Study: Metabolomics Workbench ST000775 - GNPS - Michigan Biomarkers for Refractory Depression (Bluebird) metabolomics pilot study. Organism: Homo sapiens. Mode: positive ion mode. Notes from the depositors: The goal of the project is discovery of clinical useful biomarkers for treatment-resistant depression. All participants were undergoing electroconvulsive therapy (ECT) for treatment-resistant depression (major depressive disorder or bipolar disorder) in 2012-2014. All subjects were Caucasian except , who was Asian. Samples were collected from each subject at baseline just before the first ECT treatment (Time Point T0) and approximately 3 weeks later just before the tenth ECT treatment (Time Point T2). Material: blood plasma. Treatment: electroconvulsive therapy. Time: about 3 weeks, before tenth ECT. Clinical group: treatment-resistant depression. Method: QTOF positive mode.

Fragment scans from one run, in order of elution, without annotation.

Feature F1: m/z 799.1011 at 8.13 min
{"ions": [[799.0991, 17], [781.6687, 3], [780.6676, 11], [618.6168, 6], [605.0714, 31], [587.0593, 5], [411.0460, 100], [393.0346, 3], [264.2686, 4], [217.0183, 53], [184.0740, 3]]}

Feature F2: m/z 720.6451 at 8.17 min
{"ions": [[720.6454, 100], [718.2422, 1], [685.6876, 1], [660.4922, 9], [621.6000, 4], [620.5927, 1], [605.5696, 1], [603.5862, 10], [602.5728, 1], [579.5315, 42], [322.2111, 3], [321.2104, 4], [320.2004, 1], [319.1970, 2], [262.2504, 2], [184.0733, 4], [100.1134, 27], [83.0870, 2]]}

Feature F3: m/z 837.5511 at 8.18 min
{"ions": [[837.5630, 44], [778.6018, 84], [654.6099, 35], [643.5231, 100], [217.0182, 21]]}

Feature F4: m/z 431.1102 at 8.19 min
{"ions": [[431.1143, 7], [237.0842, 100], [195.0361, 67], [134.9782, 4], [116.9688, 16]]}

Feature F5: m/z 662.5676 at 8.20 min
{"ions": [[662.5581, 100], [645.5846, 6], [645.5449, 40], [645.5014, 5], [627.5729, 4], [627.5295, 66], [468.4317, 5], [365.3199, 2], [365.2970, 3], [361.2762, 17], [341.3059, 69], [287.2534, 7], [287.2343, 12], [269.2259, 13], [269.2138, 3], [203.1781, 7], [189.1539, 4], [95.0824, 4]]}

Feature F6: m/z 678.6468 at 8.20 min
{"ions": [[678.6479, 100], [668.5997, 1], [668.5668, 1], [661.5697, 1], [661.5361, 3], [660.6323, 1], [643.5491, 2], [620.5948, 1], [620.5753, 2], [602.5753, 3], [580.5383, 12], [579.5855, 2], [563.5436, 1], [383.3226, 2], [381.2964, 2], [379.2851, 2], [263.2304, 1], [59.0633, 13]]}

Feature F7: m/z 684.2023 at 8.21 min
{"ions": [[684.1989, 100], [682.0504, 1], [651.1573, 1], [643.2773, 1], [489.0634, 1], [489.0348, 1], [475.0010, 1], [429.0903, 29], [400.9850, 4], [371.0922, 1], [355.0735, 12], [341.0195, 19], [281.0492, 4], [267.0031, 2], [221.0847, 5], [207.0332, 3], [147.0681, 2], [73.0507, 1]]}

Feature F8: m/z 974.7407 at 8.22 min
{"ions": [[974.7401, 100], [956.8052, 7], [956.7347, 84], [943.6730, 3], [914.6985, 8], [914.6557, 28], [914.6142, 5], [912.5977, 3], [794.6909, 10], [780.5642, 16], [780.5352, 13], [721.4575, 4], [650.6612, 3], [650.6255, 4], [632.6302, 93], [614.6246, 13], [282.2758, 3], [264.2654, 13]]}

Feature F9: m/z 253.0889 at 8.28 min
{"ions": [[253.0898, 13], [195.0369, 100], [152.9892, 2], [134.9796, 6], [116.9688, 74], [114.9529, 3], [88.9382, 3], [59.0635, 44]]}

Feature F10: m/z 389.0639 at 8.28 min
{"ions": [[389.0647, 7], [371.0546, 21], [195.0367, 100], [134.9788, 4], [116.9690, 28]]}

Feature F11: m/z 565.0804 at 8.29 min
{"ions": [[565.0800, 11], [371.0542, 100], [353.0422, 3], [329.0082, 11], [311.0024, 3], [268.9519, 2], [195.0362, 24], [116.9688, 3]]}

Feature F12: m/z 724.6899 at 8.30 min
{"ions": [[724.6894, 100], [664.4920, 2], [621.0233, 18], [609.5767, 1], [609.5518, 7], [426.9929, 6], [364.2512, 7], [282.2787, 1], [59.0744, 1], [59.0625, 10]]}

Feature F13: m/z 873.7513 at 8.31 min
{"ions": [[873.7468, 14], [815.6951, 100], [184.0738, 18]]}

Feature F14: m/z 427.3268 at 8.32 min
{"ions": [[427.3271, 100], [418.8171, 1], [418.3232, 22], [406.3421, 2], [323.0184, 1], [308.2148, 1], [295.2143, 1], [289.9353, 1], [264.2658, 13], [262.9849, 2], [262.2662, 2], [240.0264, 1], [232.9888, 4], [222.0205, 5], [217.0235, 2], [184.0790, 1], [180.9559, 2], [162.9483, 16]]}

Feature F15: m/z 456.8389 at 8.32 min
{"ions": [[436.3229, 14], [427.8251, 12], [427.3497, 7], [427.3241, 100], [426.8174, 10], [426.3194, 6], [418.3217, 36], [396.9844, 54], [314.9921, 35], [293.0032, 11], [264.2713, 15], [263.0886, 5], [232.9830, 17], [222.0176, 10], [217.0211, 4], [195.0325, 6], [184.0807, 4], [162.9476, 23]]}

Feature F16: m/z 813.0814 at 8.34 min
{"ions": [[810.6387, 5], [810.5803, 4], [809.6215, 3], [809.5601, 3], [795.6869, 7], [794.6989, 23], [794.6680, 31], [788.5878, 8], [778.5995, 3], [649.0298, 5], [632.6345, 32], [628.5683, 5], [628.5187, 6], [616.6387, 3], [614.6216, 9], [368.3850, 4], [264.2643, 15], [184.0737, 100]]}

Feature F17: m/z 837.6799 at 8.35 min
{"ions": [[837.6766, 100], [834.9893, 1], [778.6057, 27], [654.6133, 14]]}

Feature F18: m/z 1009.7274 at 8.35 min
{"ions": [[1009.7186, 28], [815.6951, 100], [184.0731, 12]]}

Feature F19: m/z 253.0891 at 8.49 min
{"ions": [[253.0884, 14], [195.0365, 100], [152.9897, 3], [134.9790, 6], [116.9688, 75], [114.9529, 3], [88.9374, 3], [59.0634, 41]]}

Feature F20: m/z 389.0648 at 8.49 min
{"ions": [[389.0673, 7], [371.0536, 21], [329.0062, 2], [195.0359, 100], [152.9885, 2], [134.9782, 4], [116.9685, 29]]}

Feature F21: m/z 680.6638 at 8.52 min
{"ions": [[680.6639, 100], [678.4759, 1], [663.4482, 20], [662.6300, 1], [645.5685, 1], [622.6068, 1], [621.0486, 2], [607.3874, 5], [604.6000, 5], [603.5453, 1], [551.3250, 4], [495.2635, 4], [491.4119, 1], [439.1987, 1], [383.3172, 1], [381.2961, 1], [264.2694, 2], [59.0629, 17]]}

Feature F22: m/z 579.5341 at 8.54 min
{"ions": [[579.5324, 100], [577.6743, 1], [562.5383, 1], [385.1635, 1], [296.2952, 1], [284.2968, 18], [253.2474, 2], [195.0344, 1], [71.0875, 1], [57.0732, 1]]}

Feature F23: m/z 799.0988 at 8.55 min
{"ions": [[799.1010, 24], [781.0693, 2], [605.0723, 35], [587.0543, 7], [411.0453, 100], [393.0326, 4], [217.0176, 65]]}

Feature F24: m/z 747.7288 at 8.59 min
{"ions": [[747.7302, 20], [648.6282, 27], [630.6127, 100], [612.6089, 5], [612.5938, 3], [431.3369, 5], [430.3315, 4], [370.3525, 4], [369.3537, 3], [282.2798, 5], [264.2672, 18], [262.2564, 6], [184.0724, 3]]}

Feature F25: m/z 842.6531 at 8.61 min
{"ions": [[842.6641, 100], [824.6875, 1], [784.5836, 3], [701.6534, 3], [630.6111, 4], [237.0795, 2], [195.0360, 64], [185.0748, 1], [184.0734, 14], [116.9697, 3]]}

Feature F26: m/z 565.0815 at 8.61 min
{"ions": [[565.0848, 9], [371.0540, 100], [353.0474, 4], [329.0069, 13], [310.9962, 6], [268.9510, 4], [195.0360, 30], [116.9683, 3]]}

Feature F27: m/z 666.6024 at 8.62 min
{"ions": [[666.6090, 63], [649.6166, 3], [649.5644, 6], [648.6284, 20], [631.5609, 100], [631.5288, 12], [630.6146, 7], [551.4927, 2], [369.3462, 26], [367.3188, 23], [365.3030, 6], [341.3047, 7], [339.2913, 30], [337.2737, 10], [278.2831, 5], [266.2915, 3], [264.2696, 4], [59.0634, 3]]}

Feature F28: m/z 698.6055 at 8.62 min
{"ions": [[698.6033, 64], [680.6519, 3], [663.5712, 12], [369.3511, 100], [368.1787, 2], [295.2273, 7], [277.2119, 2], [243.2116, 3], [215.1780, 2], [161.1339, 3], [147.1156, 3]]}

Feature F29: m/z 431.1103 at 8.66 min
{"ions": [[431.1082, 8], [237.0832, 100], [195.0364, 65], [134.9803, 3], [116.9689, 19]]}

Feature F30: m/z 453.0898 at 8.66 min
{"ions": [[453.0889, 22], [436.3825, 3], [259.0663, 100], [217.0189, 37], [133.0848, 2]]}
